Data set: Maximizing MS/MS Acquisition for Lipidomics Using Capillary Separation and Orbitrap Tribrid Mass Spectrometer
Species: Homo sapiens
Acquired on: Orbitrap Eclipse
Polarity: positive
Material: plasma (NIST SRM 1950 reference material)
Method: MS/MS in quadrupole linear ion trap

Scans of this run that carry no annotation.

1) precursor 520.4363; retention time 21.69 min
big peaks	183.9700 104.0201 429.3820 74.0640
mid-size peaks	165.0170 502.3611
small peaks	102.1360 86.0650 163.1000 383.3680 159.9890 219.2600 464.4870 411.3690 158.9710

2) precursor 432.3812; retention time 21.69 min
big peaks	167.0770
mid-size peaks	168.0641 166.1180 165.1130 119.1530 207.1281 193.0760 57.0580
small peaks	71.0451 151.0040 208.0970 414.4080 179.0730 85.0861 135.1051 221.1340 222.1080 177.1091 404.4060 194.1181 189.0860 83.0771

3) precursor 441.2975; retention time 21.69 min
big peaks	99.0471 335.2690
mid-size peaks	123.0611 100.1070 353.1420 81.0460 313.1121 83.1140 316.3510 135.0431 109.1000 202.0721 382.2780 85.0331 158.9520 175.1090 57.0560
small peaks	407.2371 58.9440 69.0231 314.2671 217.0110

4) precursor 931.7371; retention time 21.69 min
big peaks	469.2780
mid-size peaks	485.3800
small peaks	485.8721 586.3900 268.2831 734.7230 608.3060 643.3621 617.5660 223.1460 567.6121 513.1541 597.4610 209.8660 829.6050 663.5330 357.2850 301.3600 632.3790 807.5380 186.8710 346.0291

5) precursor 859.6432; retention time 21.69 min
big peaks	413.2721
mid-size peaks	428.2610 183.9921 427.2660
small peaks	599.5211 413.7840 301.1230 95.0661 469.5630 80.9520 469.1780 120.1410 171.0031 185.0190 109.1071 263.2250 414.6750 135.0750 414.3491

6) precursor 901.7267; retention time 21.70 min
big peaks	469.3541 454.3810
mid-size peaks	455.3360 453.3570 187.0750 188.0441
small peaks	624.5411 471.1300 469.0370 602.2991 629.2680 739.2980 146.8350 801.4170 184.0430 589.4871 362.1880 739.7700 833.0680 804.0050 211.0580 251.0680

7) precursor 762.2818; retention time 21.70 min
big peaks	490.0870 491.1111 745.3070
mid-size peaks	535.0350 534.3320 69.0300 184.0340 241.2330 83.0240 533.8660
small peaks	266.1671 73.9610 111.1110 267.0610 97.1070 70.9160 285.3121 112.1391 317.2280 701.3350 580.6711 98.0890

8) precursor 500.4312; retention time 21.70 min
big peaks	74.1061
mid-size peaks	444.2810
small peaks	388.1190 443.2400 203.1391 262.1910 184.9820 314.3221 58.9661 483.3321 444.7531 86.0780

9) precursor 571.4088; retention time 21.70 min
big peaks	125.0480 469.3290
mid-size peaks	515.3320 366.1410 543.4370 459.3110 418.2130 461.3340 487.4390 95.1180 444.1731 273.1771 403.1451 553.4520
small peaks	460.3760 177.1800 66.9471 109.1431 184.1760 120.9870 272.2281 86.1011

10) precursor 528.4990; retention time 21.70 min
big peaks	102.1060
mid-size peaks	416.2540 472.2790 184.0270
small peaks	415.2510 471.3560 85.0070 510.2880 100.0411 215.0461 360.1550 283.2480 402.7110 457.3411 87.0570 345.3881 510.5890 414.8611 328.0830 111.0470 81.0171 109.0510

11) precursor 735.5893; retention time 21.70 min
big peaks	368.3960 369.4000
mid-size peaks	184.0311
small peaks	184.9440 123.1491 595.4141 328.4021 286.1371 311.3150 454.2050 312.3361 102.1010 146.8970 451.3571 124.1571 650.4210 186.1360 394.4380 636.3180 519.4440 339.8060 681.2160

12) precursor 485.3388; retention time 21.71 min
big peaks	430.2541
mid-size peaks	59.9501 374.1640
small peaks	429.2550 444.2460 88.0961 56.9580 185.1660 441.3060 373.3120 209.2150 275.9160 409.3981 401.2180 84.0250 152.9291 202.1491 148.8930 451.2910 241.2600 215.1820 366.9470

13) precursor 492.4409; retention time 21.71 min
big peaks	429.3810
mid-size peaks	164.9691 102.0840 363.1830
small peaks	314.2791 419.3080 74.0020 95.1021 201.9160 202.2370 136.9971 456.4630 436.1081 85.0860 81.0440 97.0611 123.1541 205.1480 70.9970 411.3040 285.0550 178.9681

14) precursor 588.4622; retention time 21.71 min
big peaks	142.1020 429.4420
mid-size peaks	165.1160 88.0620
small peaks	163.0160 524.3340 177.1030 366.0360 303.2860 184.1080 459.2821 204.9860 233.2170 149.0580 175.1671 317.0300 74.0831 85.0861 403.2650 292.0651

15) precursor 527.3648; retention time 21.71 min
big peaks	415.2300 471.3980
small peaks	359.1740 100.0831 470.9290 184.0580 481.3180 509.3750 164.9441 184.9551 80.9250 104.0850

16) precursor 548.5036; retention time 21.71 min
big peaks	102.0950
mid-size peaks	103.1230
small peaks	85.0350 493.3110 485.2670 288.9850 307.0760 86.0480 95.1330 437.2870 293.1901 109.0650 531.3740 319.2431 279.3061 436.9480 276.9420 277.3230

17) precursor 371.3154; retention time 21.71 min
big peaks	165.0750
mid-size peaks	191.0840 205.0840 177.0670 163.0960
small peaks	317.1941 149.0930 56.9501 219.1691 175.0331 345.3170 95.1031 201.1690 71.0510 233.1670 187.1900 81.0830 109.1160 355.2950 83.0881 247.1700 173.1790

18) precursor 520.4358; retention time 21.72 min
big peaks	184.0630 430.4480 74.0070 104.1281
mid-size peaks	184.9710 165.0381
small peaks	105.1010 465.2690 166.1201 503.2160 75.0820 503.5770 429.4580 429.1470 163.0070 123.0330 149.0330 102.1390 191.0830 83.0301 205.0601 461.4220

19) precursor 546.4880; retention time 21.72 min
big peaks	100.1271
small peaks	184.0460 487.2970 528.2311 133.1170

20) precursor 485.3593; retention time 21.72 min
big peaks	485.3611 429.2390
mid-size peaks	373.2010
small peaks	385.3151 184.1440 202.1130 102.0930 123.0091 293.1121 56.9580 195.0900 278.9840 289.2880

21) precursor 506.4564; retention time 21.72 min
big peaks	60.0261
small peaks	88.0790 367.2720 429.2680 488.3600 165.1030 470.4821 358.6730 86.0640 450.4480

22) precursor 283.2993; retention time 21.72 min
big peaks	68.9970 56.9701 54.9320 83.0301 187.0910 99.0731 84.0970 142.0310 70.0650
mid-size peaks	144.0150 97.0741 85.0920 98.0770 201.0501 173.0361 71.0581 88.0370 268.8670 159.0630 142.9790 57.9660 243.1240

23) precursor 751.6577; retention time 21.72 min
big peaks	184.0681
mid-size peaks	469.2961
small peaks	185.1191 568.4750 86.0631 692.5190 340.0440 122.9860 311.1741 283.2380 494.2720 627.5230 567.5370 683.3720 551.2560 428.8040 526.4680 555.2620 456.8740 147.1130 490.3630 661.2080

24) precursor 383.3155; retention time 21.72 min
big peaks	173.1591
mid-size peaks	159.1241 187.1431 56.9771 71.0370 85.0920 95.0940
small peaks	81.0370 327.2100 109.0930 145.1340 83.0920 97.0670 67.0190 201.1780 69.0190 123.1161 147.1450 148.9940 365.2050 121.1030 197.0920

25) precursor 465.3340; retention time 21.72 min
big peaks	409.4081
mid-size peaks	430.4311
small peaks	165.0050 362.0670 429.4160 69.0431 163.0600 360.9571 432.1060 353.1720 166.0500 81.0130 85.0840 335.2031 56.9780 149.0030 111.1350 83.0370 109.0040 135.1260 95.1261 73.0520

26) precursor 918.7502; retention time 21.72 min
big peaks	471.4030 470.3890
mid-size peaks	472.4140 469.3750
small peaks	472.9790

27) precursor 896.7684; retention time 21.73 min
big peaks	450.3980 449.3800
mid-size peaks	184.0771 165.0341 432.3291 554.5331 450.7930 340.4120
small peaks	430.8811 205.1300 368.4050 713.6890 429.4550 365.8380 340.8600 536.9020 531.3770 269.1430 413.0030 289.0360 430.4290 411.1400

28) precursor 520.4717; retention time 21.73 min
big peaks	184.0370 74.0510 429.4041 104.1210
mid-size peaks	520.4780 165.0810
small peaks	502.3711 464.2460 163.0780 86.0390 158.9921 88.1230 205.1320 383.3490 160.0870 219.1760 337.1470 401.3190

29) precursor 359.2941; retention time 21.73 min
big peaks	165.0630
mid-size peaks	191.0910 177.1180 149.1550 205.0680 99.0940 163.0940
small peaks	56.9601 219.1620 175.0850 71.0661 95.0900 341.2850 303.2021 233.1410 100.0411 187.1670 331.2671 109.0890 68.9880 247.1340 173.0750

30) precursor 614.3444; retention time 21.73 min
big peaks	315.3510
mid-size peaks	314.3550
small peaks	61.9350 382.7040

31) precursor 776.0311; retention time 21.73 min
big peaks	510.8900 514.8450 468.9240 426.8580 578.8710 184.0300
mid-size peaks	542.7540 715.9650 441.8391 606.0861 483.7701 384.4341 543.0881 384.8240 526.8610 356.6841 358.8891 552.8201
small peaks	564.8591 516.1140 591.9150 268.2930

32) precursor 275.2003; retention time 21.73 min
big peaks	165.0780 177.0611 149.1051
mid-size peaks	191.0580 205.1010 163.1160 81.0910 135.0750 173.0740 104.9680 257.2570 137.1100
small peaks	219.1900 247.2150 201.1330 95.0390 175.1480 197.0320 159.1020 123.0800 233.1210 56.9710

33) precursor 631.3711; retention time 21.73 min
big peaks	615.4510 314.3521
small peaks	183.9950 297.2430 103.9910 614.3961 614.7911 85.0990 68.9490 85.9620 531.9020 319.0421 438.8230 436.4000 240.9700 123.0030 426.1591 203.1210 301.0720 616.1200 260.8670 363.3940

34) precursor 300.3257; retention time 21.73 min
big peaks	283.2730 83.0510 69.0340 97.1131 56.9530
mid-size peaks	54.9431 111.1520 71.0680
small peaks	85.0940 86.0770 282.0780 81.0340 187.1220 201.0381 42.9230 125.0580 158.9950 174.0860 283.8040 98.9750 61.9610 187.9050

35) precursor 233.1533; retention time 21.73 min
big peaks	177.0950 149.0780 191.0740 164.9991 95.0540
mid-size peaks	56.9100 135.0670 215.1620 187.1611 121.0900 218.1021 205.0750 173.0901 175.0331 163.1620 145.0200 107.0460 159.0170
small peaks	161.1010 137.0641 151.0730 189.1700

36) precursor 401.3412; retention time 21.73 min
big peaks	165.0320 149.1080
mid-size peaks	177.0381
small peaks	191.0730 205.1530 83.0520 68.9970 57.0031 95.0540 71.0680 345.1891 383.3430 109.0711 187.0511 111.1130 179.0030 172.9920 175.2081 81.0380 137.0590 85.0630 123.1620

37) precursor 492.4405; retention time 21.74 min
big peaks	437.2931
mid-size peaks	381.1460 430.3010 165.0111 475.4410 122.9811
small peaks	85.0980 265.2530 475.1090 240.9981 430.6681 80.9851 338.9760 363.1041 95.0440 475.9330 202.2010 451.1561 436.9590 149.1011 111.1530 166.1260

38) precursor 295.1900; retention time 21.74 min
big peaks	225.0020
mid-size peaks	73.0461 91.0370 226.9951
small peaks	71.1001 57.0730 95.0161 81.0800 97.0281 83.1041 277.1590 249.2540

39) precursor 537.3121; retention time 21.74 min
big peaks	467.2420 300.0490 299.0880
mid-size peaks	396.9940 397.3240 415.9930 166.9200
small peaks	481.3180 149.0831 469.3710 282.0470 326.9570 504.0070 281.0370 91.0230 71.0320 415.0480 150.0080 359.9360 358.8160 345.9340 344.6811

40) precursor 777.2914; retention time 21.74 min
big peaks	184.0630
small peaks	185.0450 86.0940 264.2500 594.6730 511.9330 594.3220 146.9651 718.6090 579.8860 281.9940 385.9530 489.9190 760.2870 607.1090 717.0090 469.6890 427.6870 282.3380 572.5700 239.2770 428.0710

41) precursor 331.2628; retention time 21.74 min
big peaks	165.0831
mid-size peaks	331.2631 191.0670 177.0760 149.0820 205.1320 163.1671
small peaks	57.0031 219.0970 175.0940 81.0910 95.1220 303.2401 187.0891 109.1200 137.1420 173.1340 275.1900 233.1790 123.1160 135.1160 71.0441

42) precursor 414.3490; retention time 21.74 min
big peaks	203.1600
mid-size peaks	189.0851 205.0900 308.3270
small peaks	190.1720 204.1190 202.8211 217.0540 56.9810 177.1310 245.1630 259.1800 218.0540 191.2040 85.1001 102.1190 71.0211 231.1820 109.0800 175.0690 151.1370 165.1421

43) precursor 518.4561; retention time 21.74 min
big peaks	159.0520 381.2970
small peaks	431.3571 420.2321 518.4510 104.1170 265.2291 459.2090 476.2680 167.0540 419.2921 56.9351 183.9541 262.2860 117.0450

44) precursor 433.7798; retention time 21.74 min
big peaks	123.1040 202.0280 102.1290 216.1421 80.9980 99.0120
mid-size peaks	193.2291 166.9740 143.0661 84.0860 184.0100 166.0060 285.1700 345.0630 284.1920 168.0060 209.0321 406.3800 57.0261 245.1201
small peaks	83.0881 177.0971

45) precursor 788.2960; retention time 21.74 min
big peaks	267.2910 310.3590
mid-size peaks	95.0950 184.0611 197.2220
small peaks	109.1210 81.0580 97.1080 83.1080 266.2000 123.0930 68.9630 70.9620 137.1210 142.0701 84.9990 114.1130 490.1520 111.0891 249.2831 267.8410 533.9270

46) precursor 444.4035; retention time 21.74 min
big peaks	203.0810 204.1051
mid-size peaks	139.0791 358.9150 185.0741 186.1001 56.9880
small peaks	149.0490 165.0480 83.1050 81.0550 307.2460 69.0800 95.1230 121.1470 167.0130 111.1050 97.1230 72.9771 109.1210 163.0940 289.3351

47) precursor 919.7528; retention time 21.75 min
big peaks	471.4020 472.3921
mid-size peaks	470.5370 470.2170 469.3020 473.3541
small peaks	473.7160 471.0251 228.0590 184.9930 624.0090 184.0410 495.4090 438.9810 138.9840 472.8440 783.9160 673.3730 444.4030 620.7960 584.0050 530.5621

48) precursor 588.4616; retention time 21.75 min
big peaks	142.0560 430.3830
mid-size peaks	143.0051 165.0361 533.3110 429.3600
small peaks	571.4661 166.0190 572.3980 88.1250 163.1210 477.3491 191.0630 148.9730 479.5160 158.9580 123.1070 177.1591 402.2650 304.2471 553.4640 89.0950

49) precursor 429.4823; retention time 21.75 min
big peaks	165.8370
mid-size peaks	177.8000 163.9900
small peaks	187.9530 176.2150 401.4310 189.8140 247.2960 179.8060 85.9080 317.3920 152.1090 97.8620 149.9660 202.0080 373.3880 331.3860 150.8460 359.3760 411.4590 111.9160 345.2870

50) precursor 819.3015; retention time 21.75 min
big peaks	183.8990 245.0811 97.1020 281.2550 83.0031
mid-size peaks	95.0911 123.1340 193.0660 263.1511 133.0690 635.4120 189.1191 151.0710 85.0780 178.9810 134.9660 649.2770 165.0010 360.0660 186.2081 490.2691 147.0791

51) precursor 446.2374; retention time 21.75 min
big peaks	99.0130 360.0530
mid-size peaks	204.1261 203.1550 139.1481 205.1581 359.1530 72.9471 149.0850 71.0191
small peaks	91.0930 56.9961 165.0530 308.2390 342.0240 428.2780 166.9310 69.0140 139.9890 83.0340 186.0860 81.0011

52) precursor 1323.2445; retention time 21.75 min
big peaks	224.2060
small peaks	140.1401 126.1290 168.1501 207.0740 241.2490 634.0731 292.9661 541.1400 95.1081 97.0320 99.9301 653.8300 433.4460 223.2720 534.0311 803.9370

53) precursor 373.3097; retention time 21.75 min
big peaks	165.0730 166.0660
mid-size peaks	191.1261 163.1740 192.1080 178.0641
small peaks	177.0060 149.0771 206.0960 318.1520 205.0500 164.1110 109.0930 57.0200 85.0680 175.0521 202.1760 356.2770 220.1250 95.1220 346.3260 176.1760

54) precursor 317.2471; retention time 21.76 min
big peaks	165.0410 166.0461
mid-size peaks	192.0341 177.0550 191.0760 206.1320 178.0750 163.0870 164.1030 150.0390 113.0780 56.9740 95.0900 149.0800
small peaks	205.0760 220.2240 70.9901 109.0820 272.3000 176.0860 69.0751 300.1040

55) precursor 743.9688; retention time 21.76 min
big peaks	538.8600 490.0170 511.7900 496.8340
mid-size peaks	412.6851 534.0731 240.2710 620.9091 454.7401 469.7860 621.2571 384.6981 427.8970 525.9040 579.0001
small peaks	68.9370 83.0231 427.0460 702.1061 354.9420 620.5341 111.0720

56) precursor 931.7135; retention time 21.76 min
big peaks	469.4481
mid-size peaks	485.3831
small peaks	453.5010 470.0540 609.2740 559.4401 534.0820 255.2650 863.4221 145.1340 743.5160 764.2680 534.5240 659.1590 487.3291 778.2940 592.1400 493.2851 618.4530 352.0670 264.1571 286.7700

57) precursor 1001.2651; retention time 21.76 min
big peaks	384.7490 356.7520
mid-size peaks	165.0431 527.9730 400.9590 468.8481 427.8280 526.8140 442.7790 424.7961 469.7440 485.1000 427.2751 372.8500 357.7820 399.8280 443.1230 512.1360 429.3710 443.8320 357.3840 425.6800

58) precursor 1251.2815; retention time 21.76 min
big peaks	252.1591
mid-size peaks	269.2900 196.0491 773.3010 941.6821
small peaks	154.1660 126.1261 112.0000 295.1860 98.0301 864.5320 534.0610 674.3170 489.9700 217.1591 181.9770 253.1080 687.1870 814.1750 811.4440 240.9091 224.2250

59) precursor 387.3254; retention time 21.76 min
big peaks	165.0470
mid-size peaks	227.0491 177.0490 191.1131 149.1090 205.1371 225.0361 331.2520
small peaks	163.1140 219.1190 57.0020 175.0540 369.3640 241.0740 223.0531 71.0021 247.1101 275.2191 359.3040 173.0761 166.9680 91.0471

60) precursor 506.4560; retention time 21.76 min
big peaks	123.0591 451.2541 59.9770
mid-size peaks	270.9680 395.2090 489.5780 242.9350 237.0331 88.0191
small peaks	489.2150 184.2191 471.3690 263.1450 258.9730 202.1051 411.1190 61.0430 135.1411 109.0700 315.2160 133.1180 205.0710

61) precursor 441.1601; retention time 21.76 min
big peaks	99.0230
mid-size peaks	352.1820 381.2760 159.0800
small peaks	385.1650 95.0730 265.2810 83.0741 135.1580 181.0130 121.1570 81.1050 123.0410 69.0820 247.0621 97.1351 341.4120 315.1420 127.1190 153.0410 329.1200 423.3401

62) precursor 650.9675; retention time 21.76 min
big peaks	551.0200 382.7330 466.7271
mid-size peaks	440.4861 354.7271 469.4440 355.1470 424.8580 508.9670 582.9250 358.9510 481.7631 483.2751 633.2750 632.8040 508.6000 221.0480 523.6470
small peaks	72.9190 441.1011 468.8081 509.4290

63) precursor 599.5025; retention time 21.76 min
big peaks	80.9680 263.2570 487.2201 67.0310 543.3860 109.1110
mid-size peaks	107.0820 121.1380 83.0460 135.0841 184.1290 97.0530 123.1200 78.9481 137.0820 102.0540 403.4380 149.1780 174.9410 581.5820
small peaks	161.0521 469.4920
